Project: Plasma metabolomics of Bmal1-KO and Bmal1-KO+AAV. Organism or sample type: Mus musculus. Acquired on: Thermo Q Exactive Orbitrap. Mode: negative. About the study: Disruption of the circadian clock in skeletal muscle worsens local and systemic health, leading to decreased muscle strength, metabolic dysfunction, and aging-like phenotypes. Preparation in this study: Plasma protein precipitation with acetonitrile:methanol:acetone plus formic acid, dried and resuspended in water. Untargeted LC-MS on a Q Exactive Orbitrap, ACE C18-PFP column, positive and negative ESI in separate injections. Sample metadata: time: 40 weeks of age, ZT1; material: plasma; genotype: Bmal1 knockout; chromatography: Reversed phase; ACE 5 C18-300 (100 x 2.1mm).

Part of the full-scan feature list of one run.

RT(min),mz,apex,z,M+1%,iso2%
0.83,409.917,1.4e5,-,-,-
0.83,278.997,1.3e5,-,-,-
0.83,176.889,1.3e5,-,-,-
0.83,465.878,1.2e5,-,-,-
0.83,441.865,1.2e5,-,-,-
0.83,499.824,1.1e5,-,-,-
0.83,225.049,9.1e5,1,10,-
0.83,305.980,4.3e5,-,-,-
0.83,276.999,3.7e5,-,-,-
0.83,333.059,3.7e5,-,-,-
0.83,285.004,3.2e5,-,-,-
0.83,398.924,1.8e5,-,-,-
0.83,425.891,1.6e5,-,-,-
0.83,442.676,1.4e5,-,-,-
0.83,335.056,1.1e5,-,-,-
0.83,367.932,1.1e5,-,-,-
0.84,233.077,9.1e5,1,10,-
0.84,99.008,9.0e5,-,-,-
0.84,115.004,8.1e5,-,-,-
0.84,185.056,3.3e5,-,-,-
0.84,201.053,3.1e5,-,-,-
0.84,196.842,2.4e5,-,-,-
0.84,578.562,1.5e5,-,-,-
0.84,296.801,1.3e5,-,-,-
0.84,379.083,1.2e5,-,-,-
0.84,541.808,1.1e5,-,-,-
0.84,178.975,2.4e5,-,-,-
0.84,244.040,2.3e5,-,-,-
0.84,351.141,2.2e5,-,-,-
0.84,186.861,1.5e5,-,-,-
0.84,111.020,1.2e5,-,-,-
0.84,275.089,1.1e5,-,-,-
0.84,146.946,5.5e5,-,-,-
0.84,242.042,5.3e5,-,-,-
0.84,306.932,5.1e5,-,-,-
0.84,184.863,4.3e5,-,-,-
0.84,377.085,4.0e5,-,-,-
0.84,308.098,1.8e5,-,-,-
0.84,198.840,1.7e5,-,-,-
0.84,262.029,1.5e5,-,-,-
0.84,333.979,1.4e5,-,-,-
0.84,347.994,1.3e5,-,-,-
0.84,180.972,1.2e5,-,-,-
0.85,148.943,1.9e5,-,-,-
0.85,284.948,1.8e5,-,-,-
0.85,231.062,1.6e5,-,-,-
0.85,120.928,1.5e5,-,-,-
0.85,376.678,1.4e5,-,-,-
0.85,212.022,1.3e5,-,-,-
0.85,132.066,1.2e5,-,-,-
0.85,286.994,1.1e5,-,-,-
0.85,204.905,1.1e5,-,-,-
0.85,164.836,3.5e5,-,-,-
0.85,306.899,1.8e5,-,-,-
0.85,420.883,1.3e5,-,-,-
0.85,577.726,1.1e5,-,-,-
0.85,157.242,1.1e5,-,-,-
0.85,304.901,2.7e5,-,-,-
0.85,339.140,1.1e5,-,-,-
0.85,156.830,1.1e5,-,-,-
0.86,290.925,7.8e5,-,-,-
0.86,230.969,3.1e5,-,-,-
0.86,220.871,2.4e5,-,-,-
0.86,330.913,2.1e5,-,-,-
0.86,229.036,1.9e5,-,-,-
0.86,327.921,1.4e5,-,-,-
0.86,149.009,1.3e5,-,-,-
0.86,328.899,1.2e5,-,-,-
0.86,404.909,1.1e5,-,-,-
0.86,364.857,1.1e5,-,-,-
0.86,152.048,8.6e5,-,-,-
0.86,97.004,6.4e5,-,-,-
0.86,140.010,5.2e5,-,-,-
0.86,310.927,4.1e5,-,-,-
0.86,166.029,3.3e5,-,-,-
0.86,239.064,3.1e5,-,-,-
0.86,324.904,2.5e5,-,-,-
0.86,348.883,2.1e5,-,-,-
0.86,332.909,1.9e5,-,-,-
0.86,351.057,1.9e5,-,-,-
0.86,297.023,1.4e5,-,-,-
0.86,276.948,1.3e5,-,-,-
0.86,267.965,1.2e5,-,-,-
0.86,312.925,1.2e5,-,-,-
0.86,346.950,1.2e5,-,-,-
0.86,519.768,1.2e5,-,-,-
0.86,232.966,1.1e5,-,-,-
0.86,343.895,1.1e5,-,-,-
0.86,192.023,7.7e5,-,-,-
0.86,199.805,5.6e5,-,-,-
0.86,308.930,4.8e5,-,-,-
0.86,130.023,4.2e5,-,-,-
0.86,154.045,3.0e5,-,-,-
0.86,278.829,3.0e5,-,-,-
0.86,346.886,2.7e5,-,-,-
0.86,326.901,2.6e5,-,-,-
0.86,134.894,1.8e5,-,-,-
0.86,292.922,1.8e5,-,-,-
0.86,210.990,1.7e5,-,-,-
0.86,517.771,1.4e5,-,-,-
0.86,259.023,1.3e5,-,-,-
0.86,201.802,1.2e5,-,-,-
0.86,290.973,1.2e5,-,-,-
0.86,325.924,1.1e5,-,-,-
0.86,292.807,1.8e5,-,-,-
0.86,280.826,1.5e5,-,-,-
0.86,335.146,1.2e5,-,-,-
0.86,269.962,1.2e5,-,-,-
0.87,85.029,3.4e5,-,-,-
0.87,248.979,2.3e5,-,-,-
0.87,250.973,1.5e5,-,-,-
0.87,237.014,1.5e5,-,-,-
0.87,257.063,1.3e5,-,-,-
0.87,140.913,1.2e5,-,-,-
0.87,125.036,1.2e5,-,-,-
0.87,222.868,1.1e5,-,-,-
0.87,82.954,8.5e5,-,-,-
0.87,152.002,7.8e5,-,-,-
0.87,186.978,1.5e5,-,-,-
0.87,362.995,1.3e5,-,-,-
0.87,84.951,2.9e5,-,-,-
0.87,163.061,1.2e5,-,-,-
0.88,228.996,6.0e5,-,-,-
0.88,218.874,3.2e5,-,-,-
0.88,294.803,2.4e5,-,-,-
0.88,286.955,2.4e5,-,-,-
0.88,238.833,2.1e5,-,-,-
0.88,291.960,1.7e5,-,-,-
0.88,302.929,1.2e5,-,-,-
0.88,174.046,6.5e5,1,6,72
0.88,200.965,4.7e5,-,-,-
0.88,164.975,3.3e5,-,-,-
0.88,341.013,2.6e5,-,-,-
0.88,300.039,2.5e5,-,-,-
0.88,276.832,2.4e5,-,-,-
0.88,185.003,1.9e5,-,-,-
0.88,236.845,1.5e5,-,-,-
0.88,234.848,1.5e5,-,-,-
0.88,183.006,4.7e5,-,-,-
0.88,189.088,4.4e5,-,-,-
0.88,157.012,3.5e5,-,-,-
0.88,356.987,1.8e5,-,-,-
0.88,244.970,1.5e5,-,-,-
0.88,184.074,1.2e5,-,-,-
0.88,378.969,1.1e5,-,-,-
0.89,285.083,3.9e5,-,-,-
0.89,299.028,2.4e5,-,-,-
0.89,305.037,1.9e5,-,-,-
0.89,347.074,1.7e5,-,-,-
0.89,260.071,1.3e5,-,-,-
0.89,162.978,9.7e5,-,-,-
0.89,110.976,5.5e5,-,-,-
0.89,258.075,3.1e5,-,-,-
0.89,114.019,2.1e5,-,-,-
0.89,254.981,1.5e5,-,-,-
0.89,191.986,1.1e5,-,-,-
0.89,180.034,3.2e5,-,-,-
0.89,255.072,3.0e5,-,-,-
0.89,133.034,1.1e5,-,-,-
0.90,452.962,2.1e5,-,-,-
0.90,546.877,1.4e5,-,-,-
0.90,414.988,4.2e5,-,-,-
0.90,466.938,4.0e5,1,18,74
0.90,154.919,2.6e5,-,-,-
0.90,110.970,2.6e5,-,-,-
0.90,134.964,2.1e5,-,-,-
0.90,207.004,1.7e5,-,-,-
0.90,166.975,1.4e5,-,-,-
0.90,416.985,1.3e5,-,-,-
0.90,504.892,1.2e5,-,-,-
0.90,319.080,1.1e5,-,-,-
0.90,474.943,1.1e5,-,-,-
0.90,526.893,1.1e5,-,-,-
0.91,132.967,6.1e5,-,-,-
0.91,184.986,5.0e5,-,-,-
0.91,430.961,3.6e5,-,-,-
0.91,450.964,3.3e5,-,-,-
0.91,71.013,2.9e5,-,-,-
0.91,472.946,1.9e5,-,-,-
0.91,490.917,1.9e5,-,-,-
0.91,186.983,1.6e5,-,-,-
0.91,548.875,1.3e5,-,-,-
0.91,606.833,1.2e5,-,-,-
0.91,753.021,1.1e5,-,-,-
0.91,320.076,9.6e5,1,14,34
0.91,357.029,9.5e5,1,12,-
0.91,373.002,6.1e5,-,-,-
0.91,424.953,3.4e5,-,-,-
0.91,488.920,2.3e5,-,-,-
0.91,482.911,2.1e5,-,-,-
0.91,366.995,1.7e5,-,-,-
0.91,484.908,1.7e5,-,-,-
0.91,425.043,1.6e5,-,-,-
0.91,432.958,1.4e5,-,-,-
0.91,731.039,1.4e5,-,-,-
0.91,768.997,1.1e5,-,-,-
0.91,187.047,7.9e5,-,-,-
0.91,386.998,6.1e5,1,11,34
0.91,371.023,5.5e5,1,14,29
0.91,687.074,4.0e5,1,21,-
0.91,709.056,3.2e5,1,23,-
0.91,402.972,2.6e5,-,-,-
0.91,223.024,2.4e5,-,-,-
0.91,275.054,2.0e5,-,-,-
0.91,703.050,1.8e5,-,-,-
0.91,426.951,1.5e5,-,-,-
0.91,725.030,1.5e5,-,-,-
0.92,298.093,7.4e5,1,18,-
0.92,671.100,3.8e5,1,20,-
0.92,693.084,2.0e5,-,-,-
0.92,349.041,1.5e5,-,-,-
0.92,366.107,1.4e5,-,-,-
0.92,190.072,1.3e5,-,-,-
0.92,143.046,1.1e5,-,-,-
0.92,433.016,1.1e5,-,-,-
0.92,233.077,9.3e5,1,8,-
0.92,649.120,8.1e5,1,30,-
0.92,665.094,7.7e5,1,22,13
0.92,367.104,5.3e5,1,20,-
0.92,368.940,3.2e5,-,-,-
0.92,264.053,2.0e5,-,-,-
0.92,370.937,2.0e5,-,-,-
0.92,595.085,2.0e5,-,-,-
0.92,174.040,1.7e5,-,-,-
0.92,238.039,1.6e5,-,-,-
0.92,158.014,1.4e5,-,-,-
0.92,575.144,1.2e5,-,-,-
0.92,428.896,1.1e5,-,-,-
0.92,352.967,3.4e5,-,-,-
0.92,611.060,2.9e5,-,-,-
0.93,589.076,7.4e5,1,27,-
0.93,310.982,6.9e5,-,-,-
0.93,159.011,5.0e5,-,-,-
0.93,263.058,4.5e5,-,-,-
0.93,681.066,2.6e5,-,-,-
0.93,173.093,2.6e5,-,-,-
0.93,865.195,2.5e5,-,-,-
0.93,903.151,2.4e5,-,-,-
0.93,574.106,2.1e5,-,-,-
0.93,354.964,2.1e5,-,-,-
0.93,963.190,2.0e5,-,-,-
0.93,979.162,1.9e5,-,-,-
0.93,277.038,1.8e5,-,-,-
0.93,127.088,1.6e5,-,-,-
0.93,629.143,1.4e5,-,-,-
0.93,154.965,1.4e5,-,-,-
0.93,86.023,1.4e5,-,-,-
0.93,627.030,1.1e5,-,-,-
0.93,176.020,1.1e5,-,-,-
0.93,171.077,7.8e5,-,-,-
0.93,150.049,3.8e5,-,-,-
0.93,245.077,2.9e5,-,-,-
0.93,583.069,2.4e5,-,-,-
0.93,881.167,2.1e5,-,-,-
0.93,887.173,1.9e5,-,-,-
0.93,180.981,1.7e5,-,-,-
0.93,942.217,1.6e5,-,-,-
0.93,302.056,1.3e5,-,-,-
0.93,194.014,1.1e5,-,-,-
0.93,152.986,4.0e5,-,-,-
0.93,275.022,3.9e5,-,-,-
0.93,289.001,3.4e5,-,-,-
0.93,190.036,3.4e5,-,-,-
0.93,513.059,3.0e5,-,-,-
0.93,438.079,2.2e5,-,-,-
0.93,827.132,1.7e5,-,-,-
0.93,288.055,1.6e5,-,-,-
0.93,919.128,1.1e5,-,-,-
0.94,573.103,9.0e5,-,-,-
0.94,71.013,2.8e5,-,-,-
0.94,531.151,1.9e5,-,-,-
0.94,167.046,1.6e5,-,-,-
0.94,251.042,1.5e5,-,-,-
0.94,205.034,1.4e5,-,-,-
0.94,124.991,5.8e5,-,-,-
0.94,395.128,5.5e5,-,-,-
0.94,146.009,3.8e5,-,-,-
0.94,111.020,3.5e5,-,-,-
0.94,497.086,3.0e5,-,-,-
0.94,449.152,2.0e5,-,-,-
0.94,189.052,1.1e5,-,-,-
0.94,491.079,7.9e5,1,12,-
0.94,289.069,5.9e5,-,-,-
0.94,607.162,3.0e5,-,-,-
0.94,174.988,2.2e5,-,-,-
0.94,143.082,2.1e5,-,-,-
0.94,229.083,2.1e5,-,-,-
0.94,645.112,1.9e5,-,-,-
0.94,129.067,1.1e5,-,-,-
0.95,133.992,9.4e5,-,-,-
0.95,331.037,4.6e5,-,-,-
0.95,346.137,3.8e5,-,-,-
0.95,86.024,3.2e5,-,-,-
0.95,185.057,2.8e5,-,-,-
0.95,327.043,2.1e5,-,-,-
0.95,416.099,2.1e5,-,-,-
0.95,660.210,2.0e5,-,-,-
0.95,200.953,6.8e5,-,-,-
0.95,758.205,4.8e5,-,-,-
0.95,160.061,4.6e5,-,-,-
0.95,166.039,3.9e5,-,-,-
0.95,368.119,3.0e5,-,-,-
0.95,246.061,2.6e5,-,-,-
0.95,197.057,2.5e5,-,-,-
0.95,553.096,1.6e5,-,-,-
0.95,291.596,8.4e5,-,-,-
0.95,226.082,6.8e5,-,-,-
0.95,444.136,6.6e5,-,-,-
0.95,530.141,6.3e5,-,-,-
0.95,335.016,3.4e5,-,-,-
0.95,114.056,3.3e5,-,-,-
0.95,221.029,2.9e5,-,-,-
0.95,215.393,2.6e5,-,-,-
0.95,189.087,2.6e5,-,-,-
0.95,188.020,2.5e5,-,-,-
0.95,213.052,1.8e5,-,-,-
0.95,168.035,1.7e5,-,-,-
0.95,460.109,1.1e5,-,-,-
0.95,545.112,8.7e5,-,-,-
0.95,341.998,5.9e5,-,-,-
0.95,335.072,4.6e5,-,-,-
0.95,274.105,3.3e5,-,-,-
0.95,214.737,2.9e5,-,-,-
0.95,177.004,2.2e5,-,-,-
0.95,737.226,2.0e5,-,-,-
0.96,607.129,5.4e5,-,-,-
0.96,629.112,3.7e5,-,-,-
0.96,259.058,3.6e5,-,-,-
0.96,157.098,3.5e5,-,-,-
0.96,658.066,2.6e5,-,-,-
0.96,233.029,2.6e5,-,-,-
0.96,187.071,2.4e5,-,-,-
0.96,225.008,1.8e5,-,-,-
0.96,231.062,1.7e5,-,-,-
0.96,190.017,4.3e5,-,-,-
0.96,203.103,3.2e5,-,-,-
0.96,736.226,6.6e5,-,-,-
0.96,110.958,4.8e5,-,-,-
0.96,682.189,2.1e5,-,-,-
0.96,219.015,1.7e5,-,-,-
0.97,112.040,4.7e5,-,-,-
0.97,86.024,3.2e5,-,-,-
0.97,714.243,2.7e5,-,-,-
0.97,637.089,2.3e5,-,-,-
0.97,295.091,2.1e5,-,-,-
0.97,636.085,3.3e5,-,-,-
0.97,103.003,3.2e5,-,-,-
0.97,158.046,1.9e5,-,-,-
0.98,194.997,4.8e5,-,-,-
0.98,659.083,3.1e5,-,-,-
0.98,188.104,1.9e5,-,-,-
0.98,175.025,1.1e5,-,-,-
0.98,243.017,2.2e5,-,-,-
0.98,310.983,1.9e5,-,-,-
0.98,346.002,1.6e5,-,-,-
0.98,92.927,4.0e5,-,-,-
0.98,291.500,3.7e5,-,-,-
0.99,957.182,3.4e5,-,-,-
0.99,229.011,3.3e5,-,-,-
0.99,650.124,2.0e5,-,-,-
0.99,289.002,1.4e5,-,-,-
0.99,159.114,1.6e5,-,-,-
0.99,72.897,1.4e5,-,-,-
0.99,354.992,8.5e5,1,31,-
0.99,210.070,1.4e5,-,-,-
1.00,167.997,3.3e5,-,-,-
1.00,337.050,2.1e5,-,-,-
1.00,210.007,1.9e5,-,-,-
1.00,291.593,3.7e5,-,-,-
1.00,356.991,5.9e5,-,-,-
1.00,207.051,5.1e5,-,-,-
1.00,307.082,4.9e5,-,-,-
1.00,254.981,4.3e5,-,-,-
1.00,183.006,3.4e5,-,-,-
1.00,959.180,1.2e5,-,-,-
1.00,196.075,8.7e5,-,-,-
1.00,474.169,4.0e5,-,-,-
1.00,136.991,4.0e5,-,-,-
1.00,142.998,1.6e5,-,-,-
1.00,788.244,1.5e5,-,-,-
1.00,108.996,1.2e5,-,-,-
1.00,87.031,1.1e5,-,-,-
1.01,766.260,4.7e5,-,-,-
1.01,176.993,3.1e5,-,-,-
1.01,246.067,2.9e5,-,-,-
1.01,198.071,2.7e5,-,-,-
1.01,742.205,1.4e5,-,-,-
1.01,146.082,6.5e5,-,-,-
1.01,647.085,2.1e5,1,35,-
1.01,782.234,1.5e5,-,-,-
1.01,162.040,1.5e5,-,-,-
1.01,178.990,1.4e5,-,-,-
1.01,247.063,7.1e5,-,-,-
1.01,228.992,4.1e5,-,-,-
1.01,645.084,3.7e5,-,-,-
1.01,290.661,3.6e5,-,-,-
1.01,98.955,3.3e5,-,-,-
1.01,390.051,3.1e5,-,-,-
1.01,391.047,1.6e5,-,-,-
1.01,720.221,1.4e5,-,-,-
